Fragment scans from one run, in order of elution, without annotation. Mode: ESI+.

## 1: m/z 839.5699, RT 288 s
**> 50 %** 839.5691
**≤ 10 %** 835.6165, 836.6142

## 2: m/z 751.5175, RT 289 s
**> 50 %** 751.5170
**≤ 10 %** 751.3916

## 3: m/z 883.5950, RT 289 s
**> 50 %** 883.5955
**≤ 10 %** 879.6441, 880.6443, 881.6552

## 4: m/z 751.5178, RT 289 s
**> 50 %** 751.5175

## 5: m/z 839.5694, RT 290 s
**> 50 %** 839.5695
**≤ 10 %** 835.6131, 836.6016

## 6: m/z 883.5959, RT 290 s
**> 50 %** 883.5954
**≤ 10 %** 862.6205, 879.6409, 880.6388

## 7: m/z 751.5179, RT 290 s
**> 50 %** 751.5177

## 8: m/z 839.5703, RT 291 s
**> 50 %** 839.5688
**≤ 10 %** 835.6132, 836.6276, 837.5508

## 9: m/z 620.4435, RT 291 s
**> 50 %** 620.4424
**≤ 10 %** 540.0055

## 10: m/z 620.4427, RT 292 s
**> 50 %** 620.4427
**≤ 10 %** 540.0044

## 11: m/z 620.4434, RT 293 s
**> 50 %** 620.4434
**≤ 10 %** 540.0045

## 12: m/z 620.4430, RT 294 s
**> 50 %** 620.4429
**≤ 10 %** 540.0069

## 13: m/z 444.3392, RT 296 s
**> 50 %** 444.3393
**10–50 %** 389.1714
**≤ 10 %** 179.0672, 259.0352, 315.0979, 333.1097, 371.1616, 390.1765

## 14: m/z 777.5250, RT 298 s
**> 50 %** 355.2829, 445.2334
**10–50 %** 356.2847, 446.2379
**≤ 10 %** 299.2569, 315.0990, 389.1699, 445.3283, 447.2382, 463.3381, 761.6000, 773.5529, 775.4747, 777.5214

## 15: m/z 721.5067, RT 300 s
**> 50 %** 721.5057
**≤ 10 %** 89.0539, 337.1237, 369.2051, 385.1737, 719.4109, 719.4554

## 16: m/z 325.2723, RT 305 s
**> 50 %** 325.2748
**10–50 %** 188.0321, 307.2676
**≤ 10 %** 117.0683, 175.0078, 175.1490, 185.1304, 189.0301, 221.1850, 290.1655, 291.0104, 303.6997, 309.2940, 323.1519

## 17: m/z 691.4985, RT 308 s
**> 50 %** 691.4971
**≤ 10 %** 133.0932, 186.1279, 351.2466, 365.2191, 451.2684, 452.2770, 505.3486, 653.3988, 688.4449, 689.3397, 689.4210, 689.4648, 689.5331

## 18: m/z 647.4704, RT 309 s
**> 50 %** 647.4695
**10–50 %** 337.1073
**≤ 10 %** 137.1023, 175.1454, 257.1923, 263.2330, 338.1090, 439.3474, 510.0009, 628.4500, 644.0134, 644.3976, 644.4604, 645.4276

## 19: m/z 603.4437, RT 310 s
**> 50 %** 603.4427
**≤ 10 %** 107.0776, 139.0700, 259.2049, 268.1534, 365.1342, 366.1433, 445.3683, 454.3902, 461.3414, 600.4065, 600.4602, 601.3710, 601.4162

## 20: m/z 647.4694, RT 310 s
**> 50 %** 647.4701
**10–50 %** 337.1062
**≤ 10 %** 133.0867, 195.1495, 204.0488, 338.1115, 345.2086, 367.2686, 439.3522, 628.0416, 629.1807, 644.0492, 644.4413, 645.4335

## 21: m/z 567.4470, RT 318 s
**> 50 %** 89.0564, 133.0833, 177.1130, 565.3569
**10–50 %** 221.1371, 225.0907, 237.2257, 334.2523, 371.2317, 391.3447, 431.2889, 479.3862, 565.3123, 565.3999

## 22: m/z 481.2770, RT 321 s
**> 50 %** 479.2581, 481.2781
**10–50 %** 151.1472, 207.0969, 443.3536, 478.3376, 479.3314
**≤ 10 %** 123.0721, 196.0691, 240.0864, 425.2245, 437.3144, 464.4030, 466.3824

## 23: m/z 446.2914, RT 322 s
**> 50 %** 194.0444, 308.1507
**10–50 %** 176.0323, 262.1411
**≤ 10 %** 146.0567, 148.0372, 164.0672, 195.0490, 290.1426, 309.1523, 399.3295, 443.3375, 444.3487, 446.2951

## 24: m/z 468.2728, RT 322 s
**> 50 %** 330.1357, 468.2726
**10–50 %** 89.0576, 133.0838, 216.0285, 293.2104, 354.1703, 391.3288
**≤ 10 %** 83.0770, 133.1028, 223.1742, 294.2057, 332.1610, 465.2727

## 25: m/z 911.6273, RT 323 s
**> 50 %** 911.6277
**≤ 10 %** 468.2715, 474.3303, 481.3143, 513.3428, 589.8870, 907.5518, 907.5806, 907.6113, 907.6676, 908.0650, 908.5509, 908.6237, 909.6010

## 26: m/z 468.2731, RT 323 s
**> 50 %** 330.1357, 468.2696
**10–50 %** 89.0547, 149.0580, 162.0626, 177.1172, 216.0285, 331.1308, 391.3410, 423.3254, 451.3205, 453.3338, 465.3181, 466.3322

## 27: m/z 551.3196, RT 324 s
**> 50 %** 551.3203
**≤ 10 %** 287.1483, 299.3498, 416.3275, 449.2556, 451.2608, 452.2643, 477.2493, 478.2452, 493.4005, 495.2620, 548.3904, 549.3085, 549.3820

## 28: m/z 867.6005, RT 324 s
**> 50 %** 867.5983
**10–50 %** 551.3185
**≤ 10 %** 85.0951, 298.1020, 474.3145, 523.3614, 549.2790, 552.3178, 559.2911, 863.0576, 863.4901, 863.6071, 864.6003, 865.5627

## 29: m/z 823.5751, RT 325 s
**> 50 %** 823.5730
**≤ 10 %** 283.2646, 365.1458, 426.2245, 496.3517, 511.3461, 738.5015, 819.4763, 819.5516, 819.6119, 819.7006, 820.5769, 820.6360, 821.5435

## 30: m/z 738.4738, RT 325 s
**> 50 %** 738.4712
**10–50 %** 735.5235, 736.5197
**≤ 10 %** 143.1048, 177.1080, 186.1148, 265.1544, 276.1614, 365.1310, 421.2390, 735.4036, 735.9940, 736.3907, 736.8717

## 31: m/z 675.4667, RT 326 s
**> 50 %** 675.4656
**10–50 %** 365.1367, 672.4292, 673.4418
**≤ 10 %** 177.1118, 337.1010, 348.2614, 366.1371, 369.3578, 375.2117, 672.4734, 672.9097, 672.9472, 673.9569

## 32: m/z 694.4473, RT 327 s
**> 50 %** 691.4965, 692.5011
**10–50 %** 694.4481
**≤ 10 %** 133.0851, 337.1023, 691.3907, 691.9667, 692.4055, 692.8792

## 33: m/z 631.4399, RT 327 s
**> 50 %** 631.4399
**10–50 %** 629.4343
**≤ 10 %** 115.0714, 117.0872, 175.1310, 195.1472, 223.0675, 233.1532, 255.2290, 335.2185, 568.4550, 628.4430, 628.5327, 629.3528

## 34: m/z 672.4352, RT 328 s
**> 50 %** 672.4358
**10–50 %** 133.0817, 669.4847, 669.5126
**≤ 10 %** 89.0559, 131.0684, 166.0888, 177.1163, 337.1078, 669.3286, 669.4315, 669.9568, 670.4591, 670.5195

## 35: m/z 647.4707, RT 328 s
**> 50 %** 647.4708
**≤ 10 %** 133.0826, 166.0896, 175.1243, 177.1123, 195.1007, 210.1197, 337.1042, 392.3095, 639.4301, 644.4547, 644.5768, 645.4313

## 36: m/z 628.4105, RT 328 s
**> 50 %** 628.4103
**≤ 10 %** 89.0558, 108.0821, 117.0863, 133.0812, 175.1370, 177.1111, 545.3984, 617.4129, 625.0278, 625.3755, 625.4899, 625.9301, 626.4313

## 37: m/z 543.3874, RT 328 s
**> 50 %** 543.3876
**10–50 %** 541.4073
**≤ 10 %** 113.0523, 266.2484, 284.3009, 336.3077, 340.3232, 395.3009, 495.2639, 530.3343, 540.3698, 540.5420, 541.2963, 541.3629

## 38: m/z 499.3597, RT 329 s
**> 50 %** 499.3612
**10–50 %** 497.3639
**≤ 10 %** 128.1005, 159.1198, 189.0972, 207.1242, 227.1300, 243.1214, 261.1941, 301.2554, 381.2760, 440.3181, 483.3842, 497.1823

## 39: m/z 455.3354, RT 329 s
**> 50 %** 455.3372
**10–50 %** 437.3413
**≤ 10 %** 119.0844, 123.0383, 191.1793, 203.1755, 205.1919, 222.1539, 231.1392, 327.2683, 395.3129, 438.3454, 439.3524, 453.3424

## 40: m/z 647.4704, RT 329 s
**> 50 %** 647.4692
**10–50 %** 337.1037
**≤ 10 %** 115.0754, 117.0869, 175.1306, 205.0866, 217.1010, 249.1898, 260.1873, 338.1078, 351.2166, 367.2100, 644.4781, 645.4316

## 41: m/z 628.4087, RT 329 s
**> 50 %** 628.4066
**10–50 %** 117.0876, 175.1311, 233.1714, 545.3987, 546.4037, 625.0082, 625.4602, 626.4413
**≤ 10 %** 115.0710, 411.3667, 439.3381, 618.4288, 626.4846

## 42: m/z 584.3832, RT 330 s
**> 50 %** 584.3817
**10–50 %** 501.3751
**≤ 10 %** 121.0917, 133.0839, 166.0898, 371.2375, 502.3862, 541.3936, 581.3289, 581.4024, 581.4604, 581.5132, 581.9017, 582.3903

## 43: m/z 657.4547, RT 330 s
**> 50 %** 657.4561
**≤ 10 %** 150.0650, 193.1392, 195.0634, 235.1641, 403.3470, 405.1531, 481.3570, 654.4366, 654.5580, 654.6045, 655.3580, 655.4468, 655.5353

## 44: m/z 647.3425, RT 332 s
**> 50 %** 647.3398
**10–50 %** 337.1039
**≤ 10 %** 175.1317, 205.0823, 233.1805, 239.0897, 277.1090, 527.3939, 528.3935, 567.4276, 643.4752, 644.4628, 645.3735, 645.4474

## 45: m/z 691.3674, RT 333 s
**> 50 %** 691.3671
**≤ 10 %** 241.1583, 281.2611, 337.1032, 363.2458, 365.1378, 365.1694, 371.1008, 375.2972, 687.4488, 687.4967, 687.5447, 688.5021, 689.4720

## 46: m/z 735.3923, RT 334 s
**> 50 %** 735.3945
**≤ 10 %** 261.1101, 299.1880, 337.1070, 365.1383, 435.2325, 615.4400, 634.4763, 731.5142, 732.4869, 732.5369, 733.4561, 733.5071, 733.5513

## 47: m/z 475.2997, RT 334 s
**> 50 %** 363.1722, 419.2361, 475.3061
**10–50 %** 217.1429, 239.2355, 251.0480, 307.1093, 313.2727, 364.1813, 420.2395, 455.3756, 456.3788, 473.3576
**≤ 10 %** 109.0996

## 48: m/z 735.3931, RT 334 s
**> 50 %** 735.3937
**10–50 %** 732.5158
**≤ 10 %** 113.0606, 261.1079, 337.1050, 338.1100, 365.1298, 393.2960, 615.4515, 615.5072, 635.4630, 731.4940, 733.4358, 733.4957

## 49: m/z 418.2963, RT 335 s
**> 50 %** 138.0535, 236.1276
**10–50 %** 120.0410, 125.0940, 218.1183, 237.1331, 280.1534, 418.2943
**≤ 10 %** 132.0427, 139.0569, 159.1159, 262.1472, 276.1976, 399.3320

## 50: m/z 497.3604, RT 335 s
**> 50 %** 381.2773, 497.3619
**10–50 %** 382.2820, 423.2922, 439.3126, 440.3191, 495.3568
**≤ 10 %** 125.0950, 323.2930, 341.3063, 383.2891, 395.2944, 481.3766, 495.6035

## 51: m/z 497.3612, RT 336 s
**> 50 %** 497.3593
**10–50 %** 163.0742, 381.2757, 382.2806, 494.3134, 495.3433
**≤ 10 %** 213.2361, 321.2517, 331.2398, 339.2935, 413.3058, 423.2841, 439.3182, 483.3704

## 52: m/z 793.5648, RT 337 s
**> 50 %** 793.5609
**≤ 10 %** 184.0714, 219.1089, 337.1033, 365.1387, 467.3492, 789.5626, 790.4701, 790.5154, 790.5713, 790.7333, 791.4227, 791.5566, 792.0007

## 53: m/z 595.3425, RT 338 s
**> 50 %** 593.3286, 595.3510
**10–50 %** 125.1019, 133.0977, 149.0498, 169.1177, 188.1249, 217.1951, 255.2097, 377.3411, 519.2744, 537.2878, 592.4225, 593.4214

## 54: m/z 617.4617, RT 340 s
**> 50 %** 617.4604
**10–50 %** 540.0071
**≤ 10 %** 255.2330, 287.9460, 289.9417, 309.9585, 329.9520, 331.9552, 393.9700, 455.9858, 475.9910, 477.9903, 558.0170, 615.4355

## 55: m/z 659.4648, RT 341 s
**> 50 %** 117.0890, 175.1286, 186.1236, 215.1453, 389.2539, 656.4216, 657.4299, 657.4874
**10–50 %** 247.8296, 483.3615, 563.3691, 621.4250, 656.0757, 656.7307

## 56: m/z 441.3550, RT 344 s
**> 50 %** 441.3564
**10–50 %** 439.3468
**≤ 10 %** 149.1325, 151.1120, 159.1181, 189.1636, 247.2022, 302.1770, 389.1696, 423.3246, 423.3647, 438.3387, 439.2988, 439.4179

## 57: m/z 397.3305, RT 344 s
**> 50 %** 397.3294
**≤ 10 %** 80.9436, 85.0982, 133.0993, 145.0976, 147.1156, 148.1180, 261.2592, 285.2583, 287.2771, 291.3244, 337.0984, 377.3353, 395.3643

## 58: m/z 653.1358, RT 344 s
**> 50 %** 337.1039
**10–50 %** 108.0824, 117.0883, 338.1077, 651.4479
**≤ 10 %** 87.0395, 101.0931, 166.1273, 175.1296, 195.1491, 195.8022, 217.1069, 233.1703, 253.8443

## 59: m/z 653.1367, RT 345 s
**> 50 %** 337.1046
**10–50 %** 81.0267, 99.0761, 117.0879, 175.1290, 215.1433, 217.1054, 233.1716, 338.1073
**≤ 10 %** 108.0819, 115.0718, 137.1062, 143.1029, 157.1005

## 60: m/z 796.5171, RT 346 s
**> 50 %** 796.5184
**10–50 %** 337.1015, 794.5436
**≤ 10 %** 124.0805, 133.0821, 265.1682, 459.3211, 618.8589, 780.5555, 792.5682, 793.5538, 794.3867, 794.4818, 794.6617

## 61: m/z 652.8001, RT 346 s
**> 50 %** 337.1054
**10–50 %** 108.0829, 117.0898, 166.1242, 175.1373, 215.1470, 338.1094
**≤ 10 %** 87.0405, 217.1029, 233.1745, 389.2547, 563.3740, 649.4084, 650.4851

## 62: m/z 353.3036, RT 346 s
**> 50 %** 353.3024
**10–50 %** 331.3046
**≤ 10 %** 95.0173, 95.0844, 107.0482, 111.0715, 223.1666, 289.2487, 313.2924, 324.1795, 332.3047, 349.3143, 351.1845, 351.2120

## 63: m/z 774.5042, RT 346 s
**> 50 %** 774.5037
**10–50 %** 459.3212, 771.5673, 772.0328, 772.5302
**≤ 10 %** 177.1077, 286.8701, 337.1044, 460.3300, 475.2907, 739.6335, 770.6325, 771.4751, 771.5222

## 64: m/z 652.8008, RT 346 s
**> 50 %** 337.1036
**10–50 %** 117.0885, 137.1022, 195.1474, 338.1055, 505.3367
**≤ 10 %** 166.1266, 175.1311, 186.1233, 215.1440, 233.1745, 447.2949, 649.4343, 650.4704

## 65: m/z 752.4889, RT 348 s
**> 50 %** 752.4902
**10–50 %** 750.0019
**≤ 10 %** 221.1422, 232.1249, 265.1649, 354.2272, 367.2174, 441.3663, 748.5605, 749.4119, 749.4798, 749.5603, 749.5962, 750.5076

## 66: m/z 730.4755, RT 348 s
**> 50 %** 730.4790
**≤ 10 %** 139.0705, 199.1174, 249.1601, 337.0947, 402.3543, 424.3729, 429.2990, 726.5316, 727.4717, 727.5511, 727.9893, 728.4546, 728.5145

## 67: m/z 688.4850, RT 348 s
**> 50 %** 686.4492, 686.9503
**10–50 %** 115.0723, 117.0880, 157.1032, 186.1236, 244.1652, 273.1819, 281.2463, 302.2082, 331.2313, 389.2580, 447.2946, 621.4259

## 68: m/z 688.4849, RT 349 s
**> 50 %** 686.4501, 686.9507
**10–50 %** 117.0877, 186.1227, 621.4140
**≤ 10 %** 157.1211, 175.1314, 215.1467, 233.1727, 244.1654, 281.2464, 447.2959, 505.3400, 685.4837

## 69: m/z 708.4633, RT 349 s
**> 50 %** 365.1363, 708.4631
**10–50 %** 337.1072, 366.1438, 705.4689, 705.5244, 706.4986
**≤ 10 %** 207.1352, 267.1544, 281.2506, 339.1165, 395.3165, 705.5854, 705.9946

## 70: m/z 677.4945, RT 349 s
**> 50 %** 337.1052, 365.1347
**10–50 %** 87.0414, 108.0841, 115.0741, 117.0878, 137.1048, 157.1192, 166.1263, 175.1346, 204.1524, 233.1722, 366.1383, 675.4718

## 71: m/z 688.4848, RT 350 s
**> 50 %** 686.4496, 686.9534
**10–50 %** 175.1312, 186.1230, 215.1456, 281.2491
**≤ 10 %** 117.0910, 233.1743, 244.1631, 273.1895, 387.2377, 389.2535, 621.4191, 685.4711

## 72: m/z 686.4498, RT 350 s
**> 50 %** 686.4532
**10–50 %** 115.0702, 117.0885, 244.1687, 281.2444, 447.2905
**≤ 10 %** 81.0252, 133.0849, 186.1244, 233.1736, 272.1771, 273.1814, 331.2132, 684.4670

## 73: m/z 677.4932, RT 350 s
**> 50 %** 337.1038, 365.1378
**10–50 %** 87.0369, 115.0705, 117.0881, 137.1036, 157.1187, 166.1243, 175.1294, 204.1528, 233.1751, 262.1942, 366.1370, 675.4791

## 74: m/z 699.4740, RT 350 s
**> 50 %** 699.4769
**10–50 %** 697.5573
**≤ 10 %** 186.1242, 267.1517, 281.2483, 365.1649, 389.2698, 695.5427, 696.2679, 696.4658, 696.5659, 696.6249, 697.5085, 697.6536

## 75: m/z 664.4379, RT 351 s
**> 50 %** 664.4391
**10–50 %** 175.1308, 438.2819, 661.4534
**≤ 10 %** 115.0720, 117.0884, 157.1204, 233.1753, 311.2985, 380.2451, 447.2906, 661.5138, 662.4244, 662.4574

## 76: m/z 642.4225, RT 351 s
**> 50 %** 642.4255
**10–50 %** 117.0876, 175.1332, 233.1750
**≤ 10 %** 99.0765, 108.0815, 133.0878, 137.1051, 157.1218, 291.2129, 337.1075, 639.4379, 639.4810, 640.4451

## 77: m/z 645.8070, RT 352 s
**> 50 %** 108.0822, 117.0867, 175.1309, 642.4225, 642.9229
**10–50 %** 87.0398, 99.0751, 115.0724, 137.1011, 176.1352, 233.1754, 291.2167, 337.1059, 643.4335

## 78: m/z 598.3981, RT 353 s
**> 50 %** 598.3989
**10–50 %** 595.4930, 596.4933
**≤ 10 %** 144.0786, 153.1230, 166.0865, 177.1123, 293.2051, 400.2556, 435.2908, 587.4019, 595.4113, 595.9286, 596.4148

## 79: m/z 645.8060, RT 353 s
**> 50 %** 108.0821, 117.0876, 175.1300
**10–50 %** 87.0416, 115.0725, 137.1044, 157.1198, 166.1271, 204.1540, 233.1748, 291.2183, 642.9227, 643.4412, 643.5753

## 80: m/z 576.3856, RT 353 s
**> 50 %** 576.3873
**≤ 10 %** 153.0923, 166.0883, 177.1161, 255.2062, 277.2166, 299.2603, 307.1745, 337.1069, 383.0596, 573.4218, 573.9091, 574.3882, 574.4556

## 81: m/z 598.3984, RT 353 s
**> 50 %** 595.4933, 598.3969
**10–50 %** 596.4927
**≤ 10 %** 133.0828, 206.0839, 300.2849, 349.2507, 359.1628, 398.3659, 439.3599, 491.3060, 515.3914, 595.3523, 595.3914

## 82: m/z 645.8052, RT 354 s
**> 50 %** 108.0817, 117.0872, 233.1754
**10–50 %** 87.0403, 101.0948, 115.0722, 137.1049, 166.1274, 175.1313, 291.2160, 309.2249, 337.1043, 643.4370, 643.4832

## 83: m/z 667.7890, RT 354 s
**> 50 %** 667.7894
**10–50 %** 665.5372
**≤ 10 %** 85.0971, 117.0871, 175.1343, 196.1434, 233.1851, 267.1725, 291.2104, 344.9041, 389.2573, 438.2914, 664.4653, 665.9455

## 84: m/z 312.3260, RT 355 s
**> 50 %** 312.3274
**10–50 %** 149.0609
**≤ 10 %** 115.9618, 140.9799, 163.0728, 172.9789, 175.1468, 189.1116, 238.2512, 250.8747, 269.1676, 275.1984, 293.2072, 310.1462

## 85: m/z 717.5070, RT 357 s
**> 50 %** 117.0883, 186.1235, 244.1656, 447.2957, 715.5365
**10–50 %** 157.1260, 175.1312, 185.1178, 215.1480, 273.1863, 302.2088, 389.2587, 505.3317, 622.4175

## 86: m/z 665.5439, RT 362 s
**> 50 %** 663.4635
**10–50 %** 117.0864, 175.1333, 215.1486, 247.8288, 291.2184, 306.2148, 311.2965, 337.1076, 365.1372, 423.3706, 607.3918, 662.5082, 663.9496

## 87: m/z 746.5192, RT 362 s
**> 50 %** 743.5659
**10–50 %** 87.0400, 186.1241, 215.1481, 235.1589, 505.3593, 742.5792, 744.5628
**≤ 10 %** 89.0529, 169.0922, 329.2010, 485.3253, 575.4694, 580.3381

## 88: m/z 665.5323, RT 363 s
**> 50 %** 665.5340
**10–50 %** 663.4632
**≤ 10 %** 101.0916, 108.0828, 115.0710, 117.0878, 137.1051, 157.1203, 175.1405, 273.1906, 311.2953, 328.1645, 359.0280, 429.0929

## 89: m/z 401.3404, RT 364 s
**> 50 %** 399.3082, 401.3462
**10–50 %** 133.0988, 163.0753, 275.2723, 347.9924
**≤ 10 %** 95.0857, 119.0753, 133.0798, 150.1381, 157.1206, 199.0730, 243.1777, 399.3639

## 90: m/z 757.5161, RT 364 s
**> 50 %** 755.6018, 757.5197
**≤ 10 %** 117.0921, 145.0981, 186.1228, 233.1695, 273.1829, 293.2079, 335.2137, 447.2995, 754.4848, 754.5483, 755.0527, 755.5073

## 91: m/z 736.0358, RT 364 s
**> 50 %** 108.0824, 117.0884, 175.1310, 195.1522, 204.1525, 233.1725
**10–50 %** 115.0714, 137.1044, 157.1194, 262.1968, 269.2520, 349.7565, 733.4815, 733.5598

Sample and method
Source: Homo sapiens
Instrument: maXis
This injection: material: skin; clinical group: healthy
Title: DrugMetabolism
Accession: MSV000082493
